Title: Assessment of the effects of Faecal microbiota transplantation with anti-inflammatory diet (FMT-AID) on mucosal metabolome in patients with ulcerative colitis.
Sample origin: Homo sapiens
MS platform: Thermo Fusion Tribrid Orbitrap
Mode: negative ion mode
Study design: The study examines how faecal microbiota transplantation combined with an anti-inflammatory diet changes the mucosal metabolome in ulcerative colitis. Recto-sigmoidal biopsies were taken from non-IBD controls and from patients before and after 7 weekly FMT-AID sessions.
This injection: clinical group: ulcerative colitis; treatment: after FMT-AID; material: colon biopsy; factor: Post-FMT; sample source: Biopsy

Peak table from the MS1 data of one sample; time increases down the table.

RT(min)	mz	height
2.26	270.985	1.9e4
2.26	290.945	1.3e4
2.26	248.994	1.2e4
2.26	370.038	1.1e4
2.26	226.016	1.0e4
2.26	322.940	9.7e3
2.26	150.018	9.6e3
2.26	348.972	8.8e3
2.26	268.963	8.3e3
2.26	182.046	7.2e3
2.29	204.034	6.3e4
2.29	151.022	4.3e4
2.29	151.031	2.0e4
2.29	396.072	8.4e3
2.32	173.538	3.7e4
2.32	100.040	1.4e4
2.35	148.007	2.1e4
2.35	344.074	1.1e4
2.35	395.132	8.8e3
2.35	126.056	8.7e3
2.35	153.067	7.3e3
2.35	448.103	6.1e3
2.38	166.015	4.4e4
2.38	144.030	3.0e4
2.38	91.013	2.9e4
2.38	399.079	1.7e4
2.38	289.057	1.6e4
2.38	243.054	1.6e4
2.38	420.072	8.5e3
2.38	127.004	6.3e3
2.41	173.539	4.2e4
2.41	360.153	3.4e4
2.41	175.025	1.1e4
2.41	139.040	6.5e3
2.44	383.123	9.0e4
2.44	316.041	4.9e4
2.44	300.026	2.2e4
2.44	197.032	1.6e4
2.44	368.979	1.3e4
2.44	324.990	1.3e4
2.44	384.029	1.2e4
2.44	238.025	1.1e4
2.44	141.056	1.0e4
2.44	418.111	7.6e3
2.44	410.078	6.7e3
2.47	310.025	5.3e4
2.47	90.994	4.2e4
2.47	424.136	3.8e4
2.47	456.084	2.5e4
2.47	378.012	2.1e4
2.47	349.089	1.7e4
2.47	295.094	1.6e4
2.47	196.062	1.5e4
2.47	370.994	1.4e4
2.47	446.118	9.5e3
2.47	248.078	8.6e3
2.47	362.092	7.9e3
2.50	88.040	1.0e5
2.50	273.073	2.9e4
2.50	392.077	2.7e4
2.50	260.009	1.9e4
2.50	523.053	1.8e4
2.50	281.043	1.3e4
2.50	227.067	1.1e4
2.50	259.057	9.1e3
2.50	375.014	9.1e3
2.50	229.976	8.0e3
2.50	161.063	7.8e3
2.50	114.990	7.6e3
2.53	130.087	9.0e4
2.53	198.038	6.2e4
2.53	243.055	3.3e4
2.53	289.076	2.2e4
2.53	243.068	2.0e4
2.53	140.035	1.9e4
2.53	385.969	1.7e4
2.53	333.032	1.6e4
2.53	359.004	1.1e4
2.53	335.073	1.1e4
2.53	438.083	1.0e4
2.56	200.056	4.1e4
2.56	244.060	3.7e4
2.56	290.065	3.3e4
2.56	110.025	3.3e4
2.56	388.100	2.6e4
2.56	91.013	2.6e4
2.56	307.055	2.4e4
2.56	342.988	2.3e4
2.56	306.047	1.4e4
2.56	455.972	1.3e4
2.56	437.967	1.2e4
2.56	540.044	1.1e4
2.56	377.956	1.0e4
2.56	280.036	8.2e3
2.56	275.052	7.9e3
2.56	306.116	7.2e3
2.56	293.144	6.8e3
2.56	363.021	6.5e3
2.56	72.267	6.1e3
2.59	379.037	9.9e4
